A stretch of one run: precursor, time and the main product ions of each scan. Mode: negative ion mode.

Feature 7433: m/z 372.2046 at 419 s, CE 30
78.046 523
116.928 676
156.098 580
159.954 691
182.990 609
226.956 999

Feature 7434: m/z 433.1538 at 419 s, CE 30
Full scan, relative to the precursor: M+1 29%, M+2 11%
116.929 93
302.011 76
303.012 175
304.017 41
320.020 100
321.022 186
359.080 83
360.082 376
361.089 44
362.098 23
374.098 27
376.084 62
377.085 272
390.166 80
398.134 78
401.121 165
415.143 77
416.145 999
417.144 54
433.154 33

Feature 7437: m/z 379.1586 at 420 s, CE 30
275.150 129
333.229 999
334.230 24

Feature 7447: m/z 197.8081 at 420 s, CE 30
129.020 23
129.056 21
160.842 329
162.839 788
197.808 999

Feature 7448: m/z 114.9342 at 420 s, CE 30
47.002 7
71.014 8
97.931 20
99.926 41
114.934 999

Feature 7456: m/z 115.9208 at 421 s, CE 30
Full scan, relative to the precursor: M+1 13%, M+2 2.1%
99.926 38
115.921 999

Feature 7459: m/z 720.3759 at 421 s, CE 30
78.959 8
80.043 48
98.954 7
100.934 26
152.996 45
226.949 10
227.202 81
228.206 15
241.218 31
253.217 60
254.222 18
255.233 156
255.265 10
256.236 39
267.234 9
281.249 41
282.253 18
283.265 32
284.269 23
381.174 27
382.176 22
383.355 20
384.358 19
426.398 14
483.275 9
681.622 34
682.636 88
683.639 85
684.644 38
720.376 999

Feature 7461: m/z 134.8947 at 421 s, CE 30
117.918 5
134.895 999

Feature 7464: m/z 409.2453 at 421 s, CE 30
75.009 999
101.872 70
152.996 444
233.105 170
325.280 72
343.370 66
351.150 143
391.217 957
393.188 71

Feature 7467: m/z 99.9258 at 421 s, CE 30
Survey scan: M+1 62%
83.931 31
99.926 999

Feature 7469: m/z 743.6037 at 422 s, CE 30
116.929 330
117.929 93
152.997 336
255.233 215
279.233 255
280.237 121
281.249 573
282.252 368
283.264 999
284.268 642
366.406 60
397.370 80
398.371 75
438.005 61
440.404 60
603.491 64
696.646 255
697.654 682
698.649 61

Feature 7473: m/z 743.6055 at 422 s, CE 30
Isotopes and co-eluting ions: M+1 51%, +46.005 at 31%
78.959 80
116.929 325
117.929 91
152.996 315
255.233 166
279.233 228
280.236 161
281.249 550
282.251 287
283.264 999
284.268 519
397.368 89
407.680 67
603.486 80
696.652 135
697.654 558

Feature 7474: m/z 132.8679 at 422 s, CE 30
100.934 251
115.921 999
132.868 251

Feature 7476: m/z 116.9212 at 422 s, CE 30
99.926 999

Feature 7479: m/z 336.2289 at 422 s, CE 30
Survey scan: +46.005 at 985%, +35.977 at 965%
116.929 26
276.151 25
277.149 243
278.151 610
279.148 16
336.230 999

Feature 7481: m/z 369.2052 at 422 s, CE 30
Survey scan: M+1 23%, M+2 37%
78.952 999
101.052 931
108.941 959
165.873 926

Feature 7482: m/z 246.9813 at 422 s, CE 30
88.959 23
93.857 21
130.993 615
148.190 24
226.960 52
236.212 26
246.981 999

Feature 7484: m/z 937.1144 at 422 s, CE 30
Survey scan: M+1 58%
100.934 999
101.934 27
116.929 82
144.924 229
152.996 35
171.007 74
868.564 28

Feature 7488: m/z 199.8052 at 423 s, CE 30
56.925 24
99.926 287
162.839 576
164.836 474
199.805 999

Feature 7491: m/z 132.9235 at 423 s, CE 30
100.934 240
115.921 999
116.920 26
132.923 355

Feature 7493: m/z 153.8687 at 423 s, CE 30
41.309 14
43.701 14
52.965 13
58.478 11
66.361 12
71.750 14
120.919 16
153.869 999

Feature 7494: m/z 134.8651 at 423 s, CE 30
117.918 103
134.867 999

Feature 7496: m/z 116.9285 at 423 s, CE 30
99.926 22
116.929 999

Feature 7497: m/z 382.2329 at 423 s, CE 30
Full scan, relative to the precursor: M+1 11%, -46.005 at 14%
116.929 111
128.840 56
156.832 56
205.124 62
278.151 72
334.231 67
335.226 220
336.229 999

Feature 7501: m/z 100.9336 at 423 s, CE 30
99.926 14
100.934 999

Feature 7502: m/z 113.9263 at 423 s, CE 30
43.066 5
44.998 52
46.002 21
47.949 5
68.996 8
97.931 40
113.926 999

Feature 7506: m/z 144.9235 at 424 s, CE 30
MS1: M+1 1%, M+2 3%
100.934 999
101.934 22

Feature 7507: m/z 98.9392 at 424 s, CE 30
97.932 13
98.908 10
98.939 999
99.009 6

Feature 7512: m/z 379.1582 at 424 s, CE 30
84.939 66
99.926 64
100.934 56
116.929 225
275.151 129
317.160 29
333.229 999
335.169 57
379.158 246

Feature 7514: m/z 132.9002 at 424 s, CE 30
100.934 254
115.921 999
116.921 24
132.900 230

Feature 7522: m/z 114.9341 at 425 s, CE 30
71.014 8
97.931 23
99.926 45
114.934 999

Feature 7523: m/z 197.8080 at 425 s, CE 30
55.058 22
97.932 23
122.001 22
129.017 32
135.105 21
160.842 287
162.839 750
180.077 24
189.780 30
197.808 999

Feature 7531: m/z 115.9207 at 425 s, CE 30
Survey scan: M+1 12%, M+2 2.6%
99.926 34
115.921 999

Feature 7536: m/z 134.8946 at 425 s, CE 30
117.918 6
134.895 999

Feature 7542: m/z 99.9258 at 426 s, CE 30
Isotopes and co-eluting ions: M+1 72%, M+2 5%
83.931 33
99.926 999

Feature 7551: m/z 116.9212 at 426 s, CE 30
99.926 999

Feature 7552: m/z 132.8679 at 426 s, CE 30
100.934 242
115.921 999
132.868 271

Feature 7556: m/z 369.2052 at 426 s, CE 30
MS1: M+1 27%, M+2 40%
96.923 94
116.929 483
118.992 109
164.839 268
168.989 999
174.887 145
188.942 171
196.869 135
218.986 158
254.826 132
300.810 754
309.215 102
310.747 167
345.850 94
351.066 333

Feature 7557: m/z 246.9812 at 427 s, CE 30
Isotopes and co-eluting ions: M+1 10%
58.931 23
130.992 624
167.951 23
226.957 42
246.981 999

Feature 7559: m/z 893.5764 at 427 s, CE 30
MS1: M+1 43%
96.970 16
116.928 20
152.996 313
171.006 765
227.202 21
801.529 253
802.528 21
819.539 22
893.576 999

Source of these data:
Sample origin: Lacticaseibacillus casei
Mass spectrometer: Thermo Orbitrap Exploris 120
Preparation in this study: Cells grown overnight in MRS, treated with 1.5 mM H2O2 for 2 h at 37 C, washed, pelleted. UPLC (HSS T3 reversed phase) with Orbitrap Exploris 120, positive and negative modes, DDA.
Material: bacterial cells
Time: 2 hours
Genotype: evolved strain
Dose: 1.5 mM
Method: negative ion mode, reversed phase
Medium: MRS
Treatment: hydrogen peroxide oxidative stress
Project: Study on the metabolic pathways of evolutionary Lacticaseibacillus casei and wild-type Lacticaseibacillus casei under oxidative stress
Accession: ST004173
